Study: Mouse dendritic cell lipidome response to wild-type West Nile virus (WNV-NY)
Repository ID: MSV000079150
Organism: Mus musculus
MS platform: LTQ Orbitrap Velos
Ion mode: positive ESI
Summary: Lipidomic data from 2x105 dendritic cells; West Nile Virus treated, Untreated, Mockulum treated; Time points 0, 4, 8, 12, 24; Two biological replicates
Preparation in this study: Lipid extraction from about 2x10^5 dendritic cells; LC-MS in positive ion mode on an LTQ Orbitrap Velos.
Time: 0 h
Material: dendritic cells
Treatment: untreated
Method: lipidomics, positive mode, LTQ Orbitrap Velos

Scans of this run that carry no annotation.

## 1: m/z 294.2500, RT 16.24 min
294.2458(929); 277.2538(56); 277.2191(1000); 276.2351(91); 259.2081(191); 249.2238(104); 241.1978(72); 231.2130(71); 196.1718(44); 179.1447(55); 175.1496(43); 170.1192(69); 161.1342(66); 154.1241(55); 151.1133(48); 147.1182(45); 139.1131(217); 137.0975(71); 135.1183(67); 125.0974(52); 121.1025(114); 95.0866(47)

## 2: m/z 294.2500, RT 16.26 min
277.1836(1000); 276.1827(498); 259.1682(223); 241.1917(51); 238.1972(40); 224.2851(32); 210.1638(35); 170.0562(133)

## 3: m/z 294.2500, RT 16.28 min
277.2097(1000); 276.1740(517); 259.1921(196); 241.0979(66); 238.1614(33); 210.0979(36); 170.0731(98)

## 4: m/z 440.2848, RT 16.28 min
440.2910(228); 423.2573(996); 405.2466(810); 387.2359(46); 377.2516(1000); 361.2566(226); 359.2410(265); 233.1564(51); 189.1654(31); 187.1502(30); 185.0980(46)

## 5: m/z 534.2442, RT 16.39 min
517.2543(1000); 516.5604(288); 515.7701(79); 489.4224(38); 471.4359(42); 470.3408(34); 449.1205(136)

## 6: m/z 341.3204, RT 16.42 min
325.1208(203); 306.2536(308); 296.2623(358); 290.0308(195); 285.1253(369); 279.2350(1000); 261.2249(515); 253.1357(240); 243.2074(206); 233.2294(780); 203.8302(167); 157.8820(209); 146.0397(180); 137.1340(254); 129.8687(185); 121.1028(340); 115.0331(143); 114.9226(173); 106.9824(190); 104.0504(169); 99.0101(177)

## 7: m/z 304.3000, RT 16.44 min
287.2411(235); 286.2652(213); 276.3130(30); 262.1339(32); 261.2102(30); 258.2929(44); 212.2183(1000)

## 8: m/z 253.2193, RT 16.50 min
235.2443(173); 235.2081(124); 235.1530(91); 225.2234(564); 221.1193(143); 217.1979(119); 211.1513(91); 193.1237(91); 161.1342(66); 155.1447(982); 141.1279(119); 137.1339(322); 133.1031(89); 132.9646(79); 123.1181(306); 121.1017(80); 111.1182(121); 109.1023(465); 99.0820(64); 98.9854(141); 97.1023(303); 95.0866(1000)

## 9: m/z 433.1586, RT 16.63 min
433.1586(1000); 377.0953(110); 321.0319(68); 279.1175(29); 245.0000(184); 226.9893(10); 223.0541(32); 215.1455(21); 189.1656(18); 181.0278(7); 163.0172(10); 161.1343(11); 159.0823(8); 151.0170(10); 147.1183(97); 133.1025(7); 98.9853(40); 91.0552(6)

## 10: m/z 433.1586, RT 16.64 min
415.2480(76); 377.0915(1000); 335.1360(81); 320.9600(428); 279.1042(327); 244.9343(141); 227.0705(33); 222.9924(116); 215.1002(107)

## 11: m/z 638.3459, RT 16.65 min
582.2523(1000); 581.2492(132); 526.1887(561); 525.1852(179); 470.1267(108); 469.1241(53); 467.1667(34); 394.0943(283); 393.0904(347); 338.0305(147); 337.0269(331); 239.0487(65); 147.1180(72)

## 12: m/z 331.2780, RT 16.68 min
315.2817(400); 314.2787(708); 313.2201(1000); 303.3586(51); 299.2245(118); 295.3255(222); 289.2724(58); 285.0272(73); 278.3062(61); 275.0615(192); 271.2537(115); 269.3208(58); 261.1855(154); 259.1950(236); 255.1400(129); 252.9953(332); 248.1250(106); 231.0214(109); 223.1134(157); 177.0976(93); 175.0537(68); 149.1947(58)

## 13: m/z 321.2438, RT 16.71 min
321.2416(1000); 304.2294(14); 303.2551(13); 289.2312(23); 261.1488(20); 245.1542(20); 241.0655(11); 235.1846(15); 233.1563(268); 223.0548(11); 177.0927(15); 156.1401(49); 100.0770(23)

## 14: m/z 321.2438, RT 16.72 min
304.2863(117); 303.1996(224); 289.3400(62); 285.3033(36); 265.0980(269); 235.2694(63); 233.1732(1000); 156.1195(520)

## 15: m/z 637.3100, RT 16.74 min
637.3132(88); 581.2496(1000); 525.1857(438); 469.1236(56); 393.0907(249); 337.0271(122); 147.1185(31)

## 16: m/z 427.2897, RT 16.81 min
410.2265(41); 409.2727(348); 391.2581(67); 381.2538(81); 363.3057(35); 359.2156(67); 358.2557(31); 339.3004(55); 329.2647(205); 321.1909(67); 315.1487(1000); 311.2389(48); 219.1397(85); 207.1120(30)

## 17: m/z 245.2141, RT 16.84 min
203.1813(188); 189.1654(480); 177.1665(122); 175.1500(686); 163.1499(395); 163.0170(333); 161.1342(1000); 151.0168(203); 149.1340(349); 147.1184(887); 147.0222(119); 137.1340(172); 135.1181(306); 133.1026(827); 123.1179(194); 121.1025(455); 119.0867(367); 109.1024(221); 107.0864(153); 105.0711(207); 95.0867(335); 93.0711(162)

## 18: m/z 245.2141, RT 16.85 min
235.8784(114); 227.2045(551); 217.1816(431); 213.1927(100); 203.2046(475); 189.1364(938); 187.1345(83); 185.1703(67); 177.1928(180); 175.0473(944); 163.1471(793); 161.0754(1000); 151.1686(122); 149.1557(691); 147.1259(829); 137.1559(239); 135.1258(325); 133.1465(758); 123.1073(67); 121.0963(381); 107.0700(138); 83.0961(89)

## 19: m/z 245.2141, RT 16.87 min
227.1547(402); 217.2694(352); 203.2102(337); 189.1775(1000); 177.2288(33); 175.1545(837); 163.1850(519); 161.1612(725); 155.1642(47); 147.8411(62); 147.1376(798); 137.1683(98); 135.1127(163); 121.1356(415); 105.0336(144); 93.0819(90)

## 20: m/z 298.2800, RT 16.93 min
298.2784(1000); 281.2519(610); 263.2404(634); 253.2556(675); 245.2296(478); 235.2454(144); 193.1608(145); 181.1607(139); 179.1451(168); 167.1451(125); 165.1293(157); 163.1499(149); 161.1343(139); 149.1340(142); 135.1184(193); 125.1339(175); 123.1182(157); 113.0974(233); 111.1182(413); 109.1024(215); 97.1023(549); 95.0866(255)

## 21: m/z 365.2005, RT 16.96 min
348.2782(170); 347.2768(1000); 346.2862(121); 337.2290(145); 333.3195(156); 329.2827(84); 321.2070(96); 320.2706(58); 319.3612(154); 309.1443(79); 305.2263(164); 303.2902(53); 295.2765(58); 293.2474(271); 281.2579(66); 277.1143(60); 267.1039(99); 263.2577(62); 245.1737(70); 241.1411(53); 209.1255(74); 196.1265(66)

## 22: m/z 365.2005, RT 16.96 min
348.3469(202); 347.2785(1000); 346.3126(174); 337.3210(180); 333.2894(206); 329.2580(156); 323.2681(69); 320.3399(81); 319.3764(238); 309.1719(108); 307.2947(111); 305.2556(181); 303.2112(58); 301.2525(110); 293.1710(389); 277.1342(63); 266.9660(103); 253.2203(76); 239.2409(56); 217.0339(69); 196.1645(75); 195.1267(63)

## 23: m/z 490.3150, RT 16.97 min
473.2874(242); 439.9011(33); 417.2230(1000); 375.1730(63); 361.1599(437); 354.1938(34); 195.0381(524); 116.9696(116)

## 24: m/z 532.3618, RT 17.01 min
532.3616(75); 488.3060(91); 487.3032(439); 432.2437(183); 431.2397(1000); 376.1802(147); 375.1766(995); 319.1132(35)

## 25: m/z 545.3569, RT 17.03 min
537.1531(146); 535.4162(219); 529.2560(757); 528.4985(1000); 527.3702(766); 515.1691(137); 513.4330(134); 510.4661(172); 509.2993(182); 492.0022(174); 489.3684(778); 488.6612(112); 485.8367(144); 474.7541(295); 472.3899(166); 453.3337(165); 442.4529(254); 363.3198(132); 328.1945(123); 323.2017(111); 313.1135(112); 199.2036(122)

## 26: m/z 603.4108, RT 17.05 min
562.2322(147); 561.2315(739); 548.1808(250); 547.1799(1000); 543.2264(150); 527.1885(95); 505.1595(149); 502.1983(76); 491.1186(168); 445.3900(68); 375.1598(137); 319.1002(91); 263.0419(86); 234.1139(67); 140.8800(55); 138.1419(70); 117.1036(124); 116.1080(207); 114.0925(152)

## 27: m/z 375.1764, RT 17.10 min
375.1765(362); 320.1172(45); 319.1133(1000); 263.0501(812)

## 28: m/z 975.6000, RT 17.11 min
489.3056(569); 488.3215(1000); 487.3146(622); 433.2870(203); 432.2766(473); 431.2382(360); 377.1616(221); 376.1993(532); 375.2016(516); 320.0649(86); 319.0987(101); 263.9919(39); 263.0340(67)

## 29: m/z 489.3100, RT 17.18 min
433.2444(146); 432.2395(54); 431.2258(60); 377.1821(1000); 376.1799(688); 375.1779(115); 321.1192(175); 320.1164(173); 278.2103(32); 260.7169(35)

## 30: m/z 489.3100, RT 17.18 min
433.2636(1000); 432.3260(286); 377.2090(120); 376.2171(72)
